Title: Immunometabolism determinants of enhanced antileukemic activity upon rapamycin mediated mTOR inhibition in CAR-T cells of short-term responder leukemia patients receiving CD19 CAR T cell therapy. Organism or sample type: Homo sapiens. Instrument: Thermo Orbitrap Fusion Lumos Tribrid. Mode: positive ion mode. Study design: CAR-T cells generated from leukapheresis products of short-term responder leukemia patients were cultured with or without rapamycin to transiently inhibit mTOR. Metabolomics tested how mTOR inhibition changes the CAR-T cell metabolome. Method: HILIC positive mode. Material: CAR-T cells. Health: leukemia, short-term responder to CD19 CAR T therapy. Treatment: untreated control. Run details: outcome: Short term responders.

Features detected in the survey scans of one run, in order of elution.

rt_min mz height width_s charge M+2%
7.84 722.5096 3.3e5 73 - -
7.85 86.0964 1.1e6 3 - -
7.85 81.0447 8.1e5 20 - -
7.85 94.1355 2.2e5 3 - -
7.86 97.0760 3.0e5 12 - -
7.86 146.1652 2.3e5 56 - -
7.90 86.0964 1.1e6 6 - -
7.90 124.0869 5.9e5 5 - -
7.90 94.1356 3.8e5 3 - -
7.91 119.1260 4.8e5 5 - -
7.91 400.3421 1.8e5 5 - -
7.91 504.0410 1.6e5 48 - -
7.92 81.0447 7.4e5 3 - -
7.92 95.0603 3.6e5 4 - -
7.92 558.3184 2.9e5 4 1 -
7.93 721.5063 5.9e5 93 - -
7.93 123.0803 1.4e5 5 - -
7.94 554.2875 6.2e5 4 1 -
7.94 556.3030 5.1e5 5 1 -
7.94 473.2645 2.0e5 74 - -
7.94 415.2842 1.3e5 4 - -
7.94 841.7143 1.2e5 7 1 -
7.94 413.2683 1.2e5 4 - -
7.94 389.2686 2.8e5 4 1 -
7.94 734.6245 1.5e5 5 - -
7.95 835.6659 2.1e5 6 1 -
7.96 811.6681 1.2e6 5 1 -
7.96 125.1073 8.2e5 7 - -
7.96 94.1356 6.8e5 4 - -
7.96 801.6824 2.9e5 5 1 -
7.96 871.7363 2.5e5 5 1 -
7.96 90.4091 2.1e5 4 - -
7.96 426.3197 2.0e5 5 2 -
7.96 508.3032 1.7e5 5 1 -
7.96 809.6518 1.6e5 6 1 -
7.96 827.6986 1.5e5 5 1 -
7.97 799.6683 4.5e5 5 1 -
7.98 706.5932 1.4e6 5 1 -
7.99 785.6526 6.9e5 4 1 -
7.99 178.2870 1.5e5 5 - -
8.00 759.6368 8.9e5 4 1 -
8.00 757.6210 2.0e5 4 1 -
8.00 487.0142 1.5e5 51 - -
8.00 678.5627 1.3e5 6 - -
8.01 94.1356 1.0e6 3 - -
8.01 123.0804 1.4e5 10 - -
8.01 464.3496 1.3e5 4 - -
8.01 745.6213 1.3e5 4 1 -
8.02 86.0964 1.0e6 4 - -
8.02 81.0447 8.2e5 6 - -
8.03 729.5900 5.7e5 4 1 -
8.03 95.0603 3.7e5 7 - -
8.05 101.1073 4.0e5 7 - -
8.05 524.3710 3.2e5 33 - -
8.05 286.0730 2.6e5 10 - -
8.05 371.3269 1.5e5 11 - -
8.06 78.1747 1.2e6 4 - -
8.06 761.6275 1.1e6 4 1 14
8.06 81.0447 7.6e5 8 1 -
8.06 78.1762 5.7e5 4 - -
8.06 78.2862 5.3e5 3 - -
8.06 78.2877 2.3e5 3 - -
8.06 124.9998 2.2e5 4 - -
8.07 94.1356 1.3e6 7 1 -
8.07 725.5564 6.9e5 5 1 -
8.07 371.2644 3.7e5 4 2 -
8.07 98.9841 3.0e5 5 - -
8.07 508.3760 3.0e5 5 1 -
8.07 436.3550 2.3e5 3 - -
8.07 343.2955 2.1e5 17 - -
8.07 240.2323 1.5e5 12 - -
8.08 689.5591 1.2e6 3 1 10
8.08 124.0869 5.6e5 5 - -
8.08 75.0997 3.1e5 20 - -
8.08 434.3393 2.9e5 3 - -
8.09 130.1590 8.0e5 9 - -
8.10 125.1073 7.8e5 24 - -
8.11 115.1230 3.0e5 37 - -
8.13 480.3446 1.9e5 7 1 -
8.14 95.0603 3.6e5 7 - -
8.15 124.0869 5.1e5 4 1 -
8.15 101.1073 3.8e5 3 - -
8.15 92.0369 2.9e5 9 - -
8.15 235.2381 1.8e5 14 - -
8.15 238.0976 1.4e5 22 - -
8.16 466.3653 1.2e5 4 - -
8.18 119.1259 5.9e5 12 - -
8.18 101.1073 3.7e5 5 - -
8.18 494.3603 2.5e5 4 1 -
8.19 196.1808 1.2e5 36 - -
8.22 86.0964 1.4e6 19 - -
8.24 81.0447 7.2e5 21 1 -
8.24 119.1260 5.7e5 11 - -
8.24 103.1311 2.6e5 31 - -
8.24 255.1486 1.8e5 8 - -
8.25 130.1590 6.3e5 3 - -
8.25 101.1073 4.0e5 4 - -
8.26 124.0869 4.4e5 4 - -
8.26 582.4240 1.3e5 4 1 -
8.27 546.3533 2.9e5 4 1 -
